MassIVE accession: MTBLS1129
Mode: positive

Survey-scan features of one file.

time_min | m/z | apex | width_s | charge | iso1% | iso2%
1.45 | 388.039 | 7.7e3 | 7 | - | - | -
1.45 | 574.161 | 3.6e4 | 5 | 1 | 21 | 4
1.46 | 306.081 | 3.4e4 | 7 | - | - | -
1.46 | 135.030 | 1.3e4 | 6 | - | - | -
1.46 | 368.051 | 7.0e3 | 6 | - | - | -
1.46 | 284.099 | 3.2e4 | 6 | - | - | -
1.46 | 159.027 | 2.5e4 | 9 | - | - | -
1.46 | 371.050 | 2.2e4 | 7 | 1 | 19 | -
1.46 | 119.035 | 2.2e4 | 6 | - | - | -
1.46 | 229.155 | 1.1e4 | 3 | - | - | -
1.46 | 482.995 | 9.7e3 | 6 | 1 | 20 | -
1.46 | 337.064 | 7.6e3 | 3 | - | - | -
1.46 | 216.020 | 6.1e3 | 6 | - | - | -
1.47 | 308.047 | 1.2e4 | 10 | - | - | -
1.47 | 412.077 | 1.1e4 | 7 | - | - | -
1.47 | 429.067 | 9.6e3 | 8 | - | - | -
1.47 | 154.020 | 9.0e3 | 5 | 2 | 19 | -
1.47 | 205.020 | 7.9e3 | 7 | - | - | -
1.47 | 559.391 | 3.6e4 | 4 | 1 | 4 | -
1.47 | 193.003 | 1.4e4 | 6 | - | - | -
1.47 | 638.110 | 1.3e4 | 4 | 1 | 22 | -
1.47 | 621.120 | 1.1e4 | 4 | 1 | 37 | 12
1.47 | 229.152 | 1.0e4 | 6 | - | - | -
1.47 | 154.023 | 1.0e4 | 5 | 2 | 16 | -
1.47 | 422.104 | 9.7e3 | 4 | 2 | 44 | -
1.47 | 370.030 | 9.7e3 | 7 | - | - | -
1.47 | 337.060 | 7.3e3 | 6 | 1 | 28 | -
1.47 | 369.013 | 5.8e3 | 6 | - | - | -
1.48 | 269.089 | 1.2e4 | 8 | - | - | -
1.52 | 316.052 | 4.2e4 | 1 | - | - | -
1.52 | 77.037 | 2.0e4 | 1 | - | - | -
1.52 | 198.938 | 1.7e4 | 2 | - | - | -
1.52 | 163.026 | 1.6e4 | 1 | - | - | -
1.52 | 188.918 | 1.5e4 | 2 | - | - | -
1.52 | 100.110 | 1.4e4 | 1 | - | - | -
1.52 | 220.872 | 1.4e4 | 3 | - | - | -
1.52 | 318.874 | 1.2e4 | 2 | - | - | -
1.52 | 231.907 | 1.2e4 | 11 | - | - | -
1.52 | 368.843 | 6.6e3 | 3 | - | - | -
1.52 | 86.095 | 5.6e3 | 2 | - | - | -
1.53 | 185.023 | 5.6e3 | 10 | - | - | -
1.53 | 255.945 | 8.6e3 | 3 | - | - | -
1.56 | 165.047 | 8.3e3 | 43 | - | - | -
1.57 | 257.979 | 6.7e3 | 2 | - | - | -
1.57 | 195.963 | 5.8e3 | 32 | - | - | -
1.57 | 255.942 | 7.8e3 | 2 | - | - | -
1.63 | 257.979 | 6.8e3 | 2 | - | - | -
1.65 | 185.115 | 5.6e3 | 8 | - | - | -
1.66 | 173.079 | 2.9e4 | 5 | - | - | -
1.66 | 158.963 | 8.1e3 | 10 | - | - | -
1.66 | 232.927 | 6.8e3 | 8 | - | - | -
1.68 | 236.073 | 2.9e4 | 21 | - | - | -
1.68 | 220.023 | 8.2e3 | 12 | - | - | -
1.68 | 215.093 | 7.6e3 | 53 | - | - | -
1.69 | 255.942 | 8.0e3 | 3 | - | - | -
1.69 | 218.151 | 1.2e4 | 24 | - | - | -
1.70 | 255.945 | 8.6e3 | 3 | - | - | -
1.71 | 158.961 | 7.4e3 | 12 | - | - | -
1.71 | 273.955 | 1.5e4 | 50 | - | - | -
1.71 | 203.034 | 1.0e4 | 26 | - | - | -
1.72 | 220.026 | 8.5e3 | 2 | - | - | -
1.72 | 232.927 | 5.7e3 | 2 | - | - | -
1.72 | 128.020 | 2.6e4 | 52 | - | - | -
1.72 | 118.123 | 1.1e4 | 48 | 1 | 9 | -
1.72 | 187.057 | 6.9e3 | 26 | - | - | -
1.72 | 231.910 | 5.9e3 | 2 | - | - | -
1.74 | 79.019 | 8.6e3 | 51 | - | - | -
1.74 | 220.023 | 8.4e3 | 8 | - | - | -
1.74 | 257.979 | 7.9e3 | 5 | - | - | -
1.75 | 160.988 | 1.7e4 | 25 | - | - | -
1.75 | 290.945 | 9.7e3 | 49 | - | - | -
1.75 | 334.027 | 9.1e3 | 4 | 2 | 30 | -
1.76 | 255.942 | 7.8e3 | 2 | - | - | -
1.77 | 293.075 | 8.4e3 | 5 | 1 | 13 | -
1.77 | 231.907 | 6.0e3 | 6 | - | - | -
1.77 | 188.068 | 3.6e4 | 4 | - | - | -
1.79 | 134.119 | 1.4e4 | 8 | - | - | -
1.79 | 231.910 | 5.6e3 | 3 | - | - | -
1.80 | 285.670 | 7.9e3 | 3 | - | - | -
1.80 | 279.096 | 6.7e3 | 2 | - | - | -
1.81 | 185.024 | 6.7e3 | 13 | - | - | -
1.81 | 257.975 | 7.1e3 | 2 | - | - | -
1.82 | 436.251 | 6.6e3 | 4 | - | - | -
1.82 | 294.045 | 6.0e3 | 2 | 2 | 21 | -
1.82 | 417.203 | 1.2e4 | 2 | 2 | 37 | -
1.82 | 167.013 | 9.4e3 | 22 | - | - | -
1.82 | 262.166 | 8.9e3 | 3 | - | - | -
1.82 | 420.108 | 6.1e3 | 2 | - | - | -
1.82 | 385.223 | 5.6e3 | 3 | - | - | -
1.83 | 246.206 | 3.6e4 | 3 | 1 | 12 | -
1.83 | 257.979 | 6.8e3 | 4 | - | - | -
1.83 | 420.104 | 6.6e3 | 2 | - | - | -
1.83 | 385.227 | 6.3e3 | 3 | - | - | -
1.83 | 255.945 | 8.6e3 | 5 | - | - | -
1.83 | 192.066 | 6.9e3 | 3 | - | - | -
1.85 | 444.208 | 7.7e3 | 3 | 1 | 24 | -
1.85 | 323.186 | 1.5e4 | 3 | 2 | 33 | -
1.85 | 370.137 | 6.9e3 | 2 | 2 | 39 | -
1.86 | 351.166 | 2.7e4 | 2 | 2 | 33 | -
1.86 | 280.677 | 7.3e3 | 2 | - | - | -
1.86 | 358.212 | 8.5e3 | 2 | 3 | 60 | -
1.87 | 630.085 | 4.1e4 | 2 | 1 | 19 | -
1.87 | 355.038 | 3.8e4 | 3 | - | - | -
1.87 | 334.521 | 1.8e4 | 3 | - | - | -
1.87 | 668.026 | 1.4e4 | 3 | - | - | -
1.87 | 320.655 | 1.4e4 | 2 | 2 | 41 | -
1.87 | 271.670 | 6.5e3 | 2 | - | - | -
1.87 | 652.059 | 6.2e3 | 3 | - | - | -
1.87 | 653.108 | 3.6e4 | 2 | 1 | 17 | -
1.87 | 327.060 | 3.6e4 | 2 | 2 | 22 | -
1.87 | 136.062 | 2.7e4 | 2 | - | - | -
1.87 | 668.034 | 1.4e4 | 4 | - | - | -
1.87 | 278.071 | 1.3e4 | 2 | - | - | -
1.87 | 338.048 | 1.3e4 | 2 | 2 | 34 | -
1.87 | 388.012 | 1.2e4 | 2 | - | - | -
1.87 | 691.061 | 1.0e4 | 2 | - | - | -
1.87 | 263.357 | 8.6e3 | 2 | - | - | -
1.87 | 397.013 | 8.4e3 | 2 | - | - | -
1.87 | 355.539 | 8.1e3 | 3 | - | - | -
1.87 | 330.060 | 7.9e3 | 2 | - | - | -
1.87 | 324.056 | 6.8e3 | 2 | - | - | -
1.87 | 347.046 | 6.1e3 | 2 | - | - | -
1.88 | 555.999 | 1.6e4 | 3 | 1 | 19 | -
1.88 | 574.128 | 8.0e3 | 2 | - | - | -
1.88 | 420.080 | 6.8e3 | 2 | - | - | -
1.88 | 354.033 | 4.2e4 | 2 | 2 | 22 | -
1.88 | 550.118 | 3.7e4 | 2 | 1 | 18 | -
1.88 | 656.369 | 1.8e4 | 2 | 1 | 30 | -
1.88 | 294.536 | 1.6e4 | 2 | - | - | -
1.88 | 707.048 | 1.3e4 | 2 | - | - | -
1.88 | 335.056 | 1.1e4 | 2 | 2 | 27 | -
1.88 | 518.054 | 1.1e4 | 2 | - | - | -
1.88 | 678.350 | 8.3e3 | 2 | - | - | -
1.88 | 363.035 | 7.5e3 | 2 | 2 | 25 | -
1.88 | 588.061 | 7.0e3 | 2 | - | - | -
1.89 | 479.579 | 2.1e4 | 2 | 2 | 40 | -
1.89 | 556.004 | 1.2e4 | 3 | 1 | 27 | -
1.89 | 716.390 | 3.7e4 | 2 | 1 | 31 | 8
1.89 | 738.372 | 2.7e4 | 2 | 1 | 33 | -
1.89 | 598.294 | 1.6e4 | 2 | 1 | 33 | -
1.89 | 358.700 | 1.4e4 | 2 | 2 | 38 | -
1.89 | 279.092 | 8.9e3 | 6 | - | - | -
1.89 | 620.275 | 6.7e3 | 2 | - | - | -
1.89 | 391.672 | 6.3e3 | 2 | - | - | -
1.90 | 267.029 | 1.8e4 | 3 | - | - | -
1.90 | 188.068 | 1.4e4 | 3 | 1 | 11 | -
1.90 | 245.061 | 6.5e3 | 3 | - | - | -
1.90 | 760.356 | 6.4e3 | 2 | - | - | -
1.90 | 210.052 | 6.4e3 | 3 | - | - | -
1.90 | 487.040 | 5.6e3 | 3 | - | - | -
1.90 | 102.048 | 4.3e4 | 2 | - | - | -
1.90 | 91.054 | 3.7e4 | 2 | 1 | 9 | -
1.90 | 119.073 | 3.0e4 | 2 | - | - | -
1.90 | 93.070 | 2.2e4 | 3 | 1 | 10 | -
1.90 | 131.050 | 2.1e4 | 2 | - | - | -
1.90 | 77.040 | 2.0e4 | 2 | - | - | -
1.90 | 120.879 | 1.8e4 | 1 | - | - | -
1.90 | 572.134 | 1.7e4 | 2 | - | - | -
1.90 | 204.033 | 1.6e4 | 2 | 1 | 8 | -
1.90 | 302.000 | 1.3e4 | 3 | - | - | -
1.90 | 654.095 | 1.2e4 | 2 | 1 | 20 | -
1.90 | 333.991 | 1.1e4 | 3 | - | - | -
1.90 | 234.062 | 1.0e4 | 2 | - | - | -
1.90 | 117.058 | 9.8e3 | 3 | - | - | -
1.90 | 534.190 | 8.4e3 | 2 | - | - | -
1.90 | 391.096 | 8.3e3 | 2 | - | - | -
1.90 | 263.071 | 7.1e3 | 2 | - | - | -
1.91 | 453.067 | 7.2e3 | 3 | - | - | -
1.91 | 246.206 | 2.2e4 | 3 | - | - | -
1.91 | 281.113 | 8.2e3 | 3 | - | - | -
1.91 | 488.282 | 7.2e3 | 2 | - | - | -
1.92 | 439.597 | 7.1e3 | 1 | - | - | -
1.92 | 304.162 | 6.0e3 | 4 | - | - | -
1.92 | 491.584 | 6.0e3 | 3 | - | - | -
1.92 | 589.138 | 1.8e4 | 2 | 1 | 23 | -
1.92 | 247.167 | 1.7e4 | 3 | - | - | -
1.92 | 124.088 | 1.6e4 | 3 | - | - | -
1.92 | 573.144 | 1.4e4 | 2 | 1 | 22 | -
1.92 | 447.057 | 6.1e3 | 3 | - | - | -
1.93 | 306.052 | 1.7e4 | 2 | - | - | -
1.93 | 462.100 | 1.1e4 | 2 | - | - | -
1.93 | 314.048 | 7.4e3 | 2 | 2 | 23 | -
1.93 | 336.072 | 3.9e4 | 2 | 1 | 12 | -
1.93 | 367.151 | 2.9e4 | 3 | 1 | 18 | -
1.93 | 617.201 | 2.8e4 | 1 | - | - | -
1.93 | 298.116 | 1.4e4 | 1 | - | - | -
1.93 | 440.091 | 1.4e4 | 2 | 2 | 38 | -
1.94 | 459.064 | 1.0e4 | 2 | - | - | -
1.94 | 372.084 | 8.0e3 | 3 | - | - | -
1.94 | 385.717 | 6.6e3 | 2 | - | - | -
1.94 | 294.691 | 6.2e3 | 2 | - | - | -
1.94 | 468.064 | 5.6e3 | 2 | 2 | 38 | -
1.94 | 309.509 | 7.3e3 | 2 | 3 | 48 | -
1.94 | 285.169 | 6.7e3 | 2 | - | - | -
1.94 | 571.316 | 5.9e3 | 3 | 1 | 31 | -
1.95 | 467.058 | 5.8e3 | 2 | 2 | 45 | -
1.95 | 576.238 | 5.6e3 | 2 | - | - | -
1.96 | 364.708 | 1.2e4 | 2 | 2 | 47 | -
1.96 | 386.690 | 7.3e3 | 2 | - | - | -
1.96 | 216.197 | 6.4e3 | 2 | - | - | -
1.96 | 240.102 | 2.9e4 | 2 | 1 | 14 | -
1.96 | 262.083 | 8.5e3 | 1 | - | - | -
1.97 | 136.062 | 2.2e4 | 2 | - | - | -
1.97 | 488.237 | 1.2e4 | 3 | - | - | -
1.97 | 335.513 | 1.1e4 | 2 | 3 | 47 | -
1.97 | 502.762 | 6.9e3 | 2 | 2 | 46 | -
1.97 | 306.543 | 2.4e4 | 2 | - | - | -
1.97 | 552.739 | 2.1e4 | 2 | 2 | 55 | -
1.97 | 315.549 | 9.5e3 | 2 | - | - | -
1.97 | 563.727 | 6.6e3 | 2 | 2 | 57 | -
1.97 | 459.555 | 6.3e3 | 2 | - | - | -
1.98 | 310.129 | 1.5e4 | 3 | - | - | -
1.98 | 305.085 | 1.4e4 | 2 | - | - | -
1.98 | 530.756 | 1.2e4 | 2 | 2 | 47 | -
1.98 | 541.746 | 9.9e3 | 2 | 2 | 58 | -
1.98 | 430.204 | 7.3e3 | 2 | - | - | -
1.98 | 328.139 | 7.0e3 | 3 | - | - | -
1.98 | 265.080 | 2.3e4 | 2 | - | - | -
1.98 | 408.221 | 1.6e4 | 2 | - | - | -
1.98 | 523.230 | 1.1e4 | 1 | 2 | 59 | -
1.98 | 590.123 | 7.8e3 | 2 | - | - | -
1.98 | 465.707 | 7.2e3 | 2 | 2 | 45 | -
1.98 | 377.142 | 6.8e3 | 2 | - | - | -
1.98 | 350.708 | 6.4e3 | 2 | 2 | 42 | -
1.98 | 443.722 | 5.9e3 | 2 | 2 | 50 | -
1.98 | 134.117 | 5.8e3 | 73 | - | - | -
1.98 | 534.712 | 5.7e3 | 2 | - | - | -
1.99 | 509.220 | 1.4e4 | 2 | 2 | 46 | -
1.99 | 487.237 | 9.9e3 | 2 | 2 | 38 | -
1.99 | 236.073 | 8.2e3 | 7 | - | - | -
2.00 | 359.539 | 6.3e3 | 1 | 3 | 59 | -
2.00 | 257.975 | 5.7e3 | 7 | - | - | -
2.01 | 472.759 | 6.6e3 | 3 | - | - | -
2.01 | 364.873 | 1.9e4 | 3 | - | - | -
2.01 | 558.105 | 8.6e3 | 4 | - | - | -
2.01 | 669.524 | 8.5e3 | 2 | - | - | -
2.01 | 669.727 | 7.4e3 | 2 | - | - | -
2.01 | 557.943 | 6.2e3 | 3 | 3 | 135 | -
2.01 | 398.203 | 5.7e3 | 3 | - | - | -
2.01 | 669.324 | 5.6e3 | 3 | - | - | -
2.02 | 241.977 | 4.3e4 | 2 | - | - | -
2.02 | 316.052 | 3.6e4 | 2 | - | - | -
2.02 | 88.951 | 3.1e4 | 1 | - | - | -
2.02 | 389.199 | 2.8e4 | 3 | 1 | 19 | -
2.02 | 198.939 | 2.0e4 | 2 | - | - | -
2.02 | 188.918 | 1.5e4 | 1 | - | - | -
2.02 | 299.043 | 1.3e4 | 1 | - | - | -
2.02 | 231.907 | 1.2e4 | 11 | - | - | -
2.02 | 77.037 | 1.1e4 | 2 | - | - | -
2.02 | 337.200 | 8.8e3 | 1 | - | - | -
2.03 | 403.717 | 7.1e3 | 2 | 2 | 57 | -
2.03 | 357.715 | 6.8e3 | 3 | 2 | 50 | -
2.03 | 368.148 | 5.8e3 | 2 | - | - | -
2.04 | 446.199 | 1.7e4 | 3 | 2 | 47 | -
2.04 | 348.103 | 1.6e4 | 2 | - | - | -
2.04 | 297.804 | 1.5e4 | 2 | - | - | -
2.04 | 329.677 | 1.1e4 | 3 | - | - | -
2.04 | 352.197 | 1.1e4 | 2 | - | - | -
2.04 | 438.215 | 8.7e3 | 2 | - | - | -
2.04 | 430.231 | 8.5e3 | 2 | - | - | -
2.04 | 427.435 | 8.3e3 | 1 | - | - | -
2.04 | 407.690 | 3.2e4 | 2 | 2 | 38 | -
2.04 | 316.177 | 1.2e4 | 2 | 2 | 27 | -
2.04 | 426.660 | 1.1e4 | 2 | - | - | -
2.05 | 187.098 | 1.5e4 | 2 | 2 | 21 | -
2.05 | 390.212 | 8.7e3 | 1 | - | - | -
2.05 | 185.023 | 6.8e3 | 16 | - | - | -
2.06 | 502.253 | 1.4e4 | 2 | - | - | -
2.06 | 276.181 | 9.9e3 | 3 | - | - | -
2.06 | 330.934 | 8.3e3 | 2 | - | - | -
2.06 | 335.432 | 7.9e3 | 3 | - | - | -
2.06 | 118.122 | 6.2e3 | 21 | - | - | -
2.07 | 295.129 | 2.7e4 | 2 | - | - | -
2.07 | 377.668 | 1.1e4 | 2 | - | - | -
2.07 | 447.238 | 8.8e3 | 3 | - | - | -
2.07 | 79.018 | 5.9e3 | 25 | - | - | -
2.07 | 257.975 | 5.8e3 | 2 | - | - | -
2.07 | 716.382 | 5.7e3 | 2 | 1 | 44 | -
2.08 | 255.945 | 1.0e4 | 16 | - | - | -
2.09 | 405.158 | 1.2e4 | 2 | - | - | -
2.09 | 139.017 | 9.3e3 | 134 | - | - | -
2.09 | 302.194 | 1.0e4 | 2 | 1 | 16 | -
2.10 | 298.042 | 6.3e3 | 12 | - | - | -
2.10 | 172.309 | 6.2e3 | 1 | - | - | -
2.10 | 481.247 | 4.1e4 | 2 | 2 | 39 | -
2.10 | 383.025 | 1.0e4 | 2 | - | - | -
2.10 | 333.814 | 6.3e3 | 2 | - | - | -
2.10 | 181.070 | 6.2e3 | 2 | - | - | -
2.11 | 500.219 | 6.8e3 | 2 | 2 | 46 | -
2.11 | 255.942 | 9.9e3 | 3 | - | - | -
2.11 | 195.122 | 5.8e3 | 2 | - | - | -
2.13 | 377.691 | 7.0e3 | 2 | 2 | 36 | -
2.13 | 70.013 | 5.6e3 | 69 | - | - | -
2.14 | 384.116 | 2.4e4 | 2 | - | - | -
2.14 | 327.162 | 1.3e4 | 2 | 2 | 35 | -
2.14 | 409.170 | 7.7e3 | 2 | - | - | -
2.14 | 252.071 | 5.7e3 | 2 | - | - | -
2.15 | 406.202 | 2.6e4 | 2 | 2 | 39 | -
2.15 | 425.174 | 9.2e3 | 2 | 2 | 47 | -
2.15 | 390.212 | 5.8e3 | 2 | - | - | -
2.15 | 407.216 | 4.2e4 | 2 | 2 | 40 | -
2.15 | 360.501 | 3.7e4 | 2 | 3 | 54 | -
2.15 | 344.687 | 3.5e4 | 2 | 2 | 33 | -
2.15 | 247.128 | 2.4e4 | 2 | - | - | -
2.15 | 540.244 | 1.6e4 | 2 | 2 | 49 | -
2.15 | 307.504 | 1.6e4 | 2 | 3 | 53 | -
2.15 | 201.123 | 1.4e4 | 3 | 1 | 11 | -
2.15 | 461.251 | 1.3e4 | 2 | - | - | -
2.15 | 450.265 | 1.1e4 | 2 | 2 | 51 | -
2.15 | 488.284 | 1.0e4 | 2 | - | - | -
2.15 | 361.164 | 7.4e3 | 2 | - | - | -
2.15 | 373.147 | 6.7e3 | 2 | - | - | -
2.15 | 460.750 | 6.4e3 | 2 | 1 | 43 | -
2.15 | 532.258 | 6.4e3 | 2 | 2 | 73 | -
2.15 | 341.847 | 6.3e3 | 2 | 3 | 50 | -
2.15 | 355.175 | 6.2e3 | 1 | - | - | -
2.15 | 463.759 | 6.2e3 | 2 | 2 | 48 | -
2.15 | 559.219 | 6.1e3 | 2 | 2 | 54 | -
2.15 | 242.779 | 6.1e3 | 2 | - | - | -
2.16 | 363.660 | 8.1e3 | 2 | 2 | 35 | -
2.16 | 229.118 | 7.6e3 | 2 | - | - | -
2.16 | 315.530 | 5.9e3 | 2 | 3 | 61 | -
2.16 | 257.975 | 6.2e3 | 5 | - | - | -
2.17 | 533.328 | 1.2e4 | 2 | 1 | 26 | -
2.17 | 297.089 | 6.6e3 | 2 | - | - | -
2.17 | 332.103 | 6.0e3 | 2 | - | - | -
2.17 | 267.169 | 2.0e4 | 2 | - | - | -
2.17 | 333.213 | 1.5e4 | 2 | 1 | 17 | -
2.17 | 506.662 | 6.4e3 | 2 | - | - | -
2.18 | 390.206 | 8.0e3 | 3 | - | - | -
2.18 | 243.133 | 6.6e3 | 2 | - | - | -
2.18 | 389.693 | 6.3e3 | 2 | - | - | -
2.18 | 430.701 | 6.1e3 | 2 | 2 | 47 | -
2.19 | 284.164 | 6.8e3 | 2 | - | - | -
2.19 | 128.018 | 1.6e4 | 221 | - | - | -
2.19 | 355.668 | 1.3e4 | 3 | 2 | 47 | -
2.19 | 255.942 | 1.1e4 | 2 | - | - | -
2.19 | 345.195 | 6.6e3 | 2 | - | - | -
2.19 | 236.070 | 6.4e3 | 11 | - | - | -
2.20 | 207.110 | 1.8e4 | 3 | - | - | -
2.20 | 167.013 | 1.4e4 | 47 | - | - | -
2.20 | 218.151 | 7.8e3 | 19 | - | - | -
2.20 | 389.235 | 6.7e3 | 2 | - | - | -
2.20 | 516.763 | 3.4e4 | 2 | 1 | 16 | -
2.20 | 384.559 | 1.0e4 | 3 | - | - | -
2.20 | 239.969 | 5.6e3 | 3 | - | - | -
2.21 | 324.702 | 9.4e3 | 2 | - | - | -
2.21 | 433.559 | 8.1e3 | 2 | - | - | -
2.21 | 543.277 | 2.9e4 | 2 | 1 | 26 | -
2.21 | 291.119 | 1.2e4 | 2 | - | - | -
2.21 | 408.937 | 8.1e3 | 2 | - | - | -
2.21 | 409.185 | 6.2e3 | 2 | - | - | -
2.21 | 419.702 | 6.1e3 | 2 | - | - | -
2.22 | 316.145 | 3.3e4 | 2 | - | - | -
2.22 | 402.189 | 2.5e4 | 2 | 2 | 39 | -
2.22 | 120.080 | 1.2e4 | 3 | 1 | 9 | -
2.22 | 316.642 | 9.9e3 | 2 | - | - | -
2.22 | 203.066 | 8.9e3 | 2 | - | - | -
2.22 | 349.207 | 8.2e3 | 3 | - | - | -
2.22 | 403.563 | 8.1e3 | 2 | 3 | 74 | -
2.22 | 261.782 | 6.8e3 | 2 | - | - | -
2.22 | 132.102 | 6.1e3 | 2 | - | - | -
2.22 | 345.212 | 3.9e4 | 2 | 2 | 32 | -
2.22 | 373.198 | 2.6e4 | 2 | 2 | 33 | -
2.22 | 615.312 | 9.4e3 | 1 | 1 | 36 | -
2.22 | 321.621 | 9.3e3 | 2 | - | - | -
2.22 | 604.291 | 8.8e3 | 2 | - | - | -
2.22 | 637.291 | 7.7e3 | 2 | - | - | -
2.22 | 364.187 | 6.4e3 | 2 | - | - | -
2.22 | 475.284 | 6.1e3 | 2 | - | - | -
2.22 | 228.100 | 5.7e3 | 2 | - | - | -
2.23 | 729.412 | 3.2e4 | 2 | 1 | 34 | 9
2.23 | 256.462 | 2.1e4 | 3 | - | - | -
2.23 | 356.209 | 1.7e4 | 2 | - | - | -
2.23 | 213.160 | 1.1e4 | 2 | - | - | -
2.23 | 430.227 | 7.4e3 | 3 | 1 | 32 | -
2.23 | 376.195 | 6.7e3 | 2 | 2 | 46 | -
2.23 | 403.159 | 6.1e3 | 3 | - | - | -
2.23 | 630.342 | 2.2e4 | 3 | 1 | 31 | -
2.23 | 213.157 | 1.0e4 | 3 | - | - | -
2.23 | 472.756 | 1.0e4 | 3 | 2 | 57 | -
2.24 | 530.738 | 1.3e4 | 2 | 2 | 61 | -
2.24 | 391.690 | 1.0e4 | 2 | - | - | -
2.24 | 606.317 | 2.7e4 | 2 | 2 | 50 | -
2.24 | 546.789 | 1.5e4 | 2 | 2 | 53 | -
2.24 | 404.548 | 1.1e4 | 2 | 3 | 67 | -
2.24 | 417.530 | 7.5e3 | 2 | - | - | -
2.24 | 398.547 | 6.1e3 | 2 | 3 | 61 | -
2.25 | 420.258 | 1.1e4 | 2 | - | - | -
2.25 | 426.711 | 1.1e4 | 2 | 2 | 54 | -
2.25 | 424.699 | 8.5e3 | 1 | 2 | 41 | -
2.25 | 296.159 | 6.2e3 | 3 | - | - | -
2.26 | 391.899 | 1.4e4 | 2 | - | - | -
2.26 | 515.782 | 9.1e3 | 2 | - | - | -
2.26 | 466.217 | 8.7e3 | 2 | 2 | 47 | -
2.26 | 403.877 | 6.7e3 | 1 | - | - | -
2.26 | 390.211 | 6.5e3 | 2 | - | - | -
2.26 | 285.622 | 6.4e3 | 2 | - | - | -
2.26 | 586.337 | 1.5e4 | 2 | 2 | 58 | -
2.26 | 266.648 | 1.0e4 | 2 | - | - | -
